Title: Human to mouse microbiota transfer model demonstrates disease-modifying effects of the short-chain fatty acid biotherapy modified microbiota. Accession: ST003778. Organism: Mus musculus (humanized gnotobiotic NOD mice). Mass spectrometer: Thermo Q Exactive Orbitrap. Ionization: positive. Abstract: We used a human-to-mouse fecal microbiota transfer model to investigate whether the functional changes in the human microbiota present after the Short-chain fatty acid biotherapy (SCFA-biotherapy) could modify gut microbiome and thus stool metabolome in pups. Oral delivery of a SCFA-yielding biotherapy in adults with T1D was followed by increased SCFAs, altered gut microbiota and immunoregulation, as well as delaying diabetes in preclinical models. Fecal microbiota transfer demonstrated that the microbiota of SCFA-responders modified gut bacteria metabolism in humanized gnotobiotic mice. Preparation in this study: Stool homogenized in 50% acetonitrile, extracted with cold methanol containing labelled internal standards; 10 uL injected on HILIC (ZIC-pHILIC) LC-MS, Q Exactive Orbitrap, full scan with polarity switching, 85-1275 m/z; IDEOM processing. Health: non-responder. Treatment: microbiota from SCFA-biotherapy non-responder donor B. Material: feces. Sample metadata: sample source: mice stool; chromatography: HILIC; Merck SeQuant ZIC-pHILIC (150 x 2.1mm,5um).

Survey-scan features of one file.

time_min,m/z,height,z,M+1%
9.93,250.0740,1.4e6,-,-
9.95,126.0664,2.7e6,-,-
9.95,149.0601,2.5e6,-,-
9.95,208.0833,1.9e6,-,-
9.95,421.3066,1.7e6,-,-
9.95,439.1730,1.5e6,-,-
9.95,515.3303,1.2e6,-,-
9.96,270.1101,3.4e6,-,-
9.96,167.0826,3.2e6,-,-
9.96,118.0653,2.1e6,-,-
9.98,541.3399,3.3e6,-,-
9.98,381.1658,2.4e6,-,-
9.98,166.1095,2.1e6,-,-
9.98,469.2640,1.2e6,-,-
9.98,334.1494,1.2e6,-,-
9.98,211.1336,1.1e6,-,-
9.99,311.1607,2.6e6,-,-
9.99,332.1705,1.7e6,-,-
9.99,209.1288,1.5e6,-,-
9.99,401.2015,1.4e6,-,-
9.99,257.1251,1.1e6,-,-
10.01,206.0664,5.5e6,-,-
10.01,229.1439,2.6e6,-,-
10.01,240.1092,2.6e6,-,-
10.01,378.1185,2.4e6,-,-
10.01,243.1072,2.4e6,-,-
10.01,198.1133,1.5e6,-,-
10.01,247.1545,1.2e6,-,-
10.01,379.1933,1.2e6,-,-
10.01,160.0742,1.2e6,-,-
10.02,175.1234,3.9e6,-,-
10.02,321.1441,1.5e6,-,-
10.02,148.1124,1.5e6,-,-
10.02,222.1132,1.3e6,-,-
10.02,207.0798,1.2e6,-,-
10.02,363.1549,1.1e6,-,-
10.04,256.1388,6.1e6,-,-
10.04,355.1492,2.8e6,-,-
10.04,367.1646,2.8e6,-,-
10.04,190.0984,2.4e6,-,-
10.04,183.0770,2.2e6,-,-
10.04,313.1157,1.7e6,-,-
10.04,395.1815,1.5e6,-,-
10.04,208.0611,1.3e6,-,-
10.04,450.1610,1.1e6,-,-
10.05,230.9939,2.4e6,-,-
10.05,415.1754,1.8e6,-,-
10.05,217.1553,1.2e6,-,-
10.07,319.1509,2.6e6,-,-
10.07,201.0959,2.6e6,-,-
10.07,359.2659,1.4e6,-,-
10.08,243.0872,4.9e6,-,-
10.08,239.1396,3.4e6,-,-
10.08,216.0981,1.9e6,-,-
10.10,426.2241,3.7e6,1,37
10.10,224.1144,3.1e6,-,-
10.10,341.1338,1.7e6,-,-
10.10,268.0817,1.7e6,-,-
10.10,279.1709,1.7e6,-,-
10.10,129.0549,1.6e6,-,-
10.10,137.0271,1.5e6,-,-
10.10,261.1447,1.4e6,-,-
10.10,252.9758,1.3e6,-,-
10.10,225.0766,1.2e6,-,-
10.10,356.0755,1.1e6,-,-
10.11,304.1661,3.6e6,-,-
10.11,199.1083,1.8e6,-,-
10.11,542.3428,1.2e6,-,-
10.13,300.1579,2.7e6,-,-
10.13,358.1629,2.7e6,-,-
10.14,238.0939,5.0e6,-,-
10.14,337.1392,4.1e6,-,-
10.14,280.1182,1.4e6,-,-
10.14,335.1453,1.2e6,-,-
10.16,331.1499,2.3e6,-,-
10.16,330.1544,1.7e6,-,-
10.16,414.2024,1.5e6,-,-
10.16,415.1820,1.4e6,-,-
10.16,382.1493,1.3e6,-,-
10.17,200.1289,2.2e6,-,-
10.17,329.1466,2.0e6,-,-
10.17,318.1544,1.4e6,-,-
10.19,260.1497,5.6e6,-,-
10.19,159.0280,3.5e6,-,-
10.19,160.0608,3.0e6,-,-
10.19,335.0958,1.7e6,-,-
10.19,353.1349,1.1e6,-,-
10.21,114.0664,5.5e6,-,-
10.21,307.1320,4.4e6,-,-
10.21,407.1834,1.8e6,-,-
10.22,306.1554,3.6e6,-,-
10.22,364.1366,2.1e6,-,-
10.22,233.0662,2.0e6,-,-
10.22,138.0432,1.5e6,-,-
10.22,396.1290,1.4e6,-,-
10.22,350.1826,1.4e6,-,-
10.22,387.1908,1.3e6,-,-
10.22,147.0655,1.2e6,-,-
10.22,265.1054,1.2e6,-,-
10.24,455.1892,4.7e6,-,-
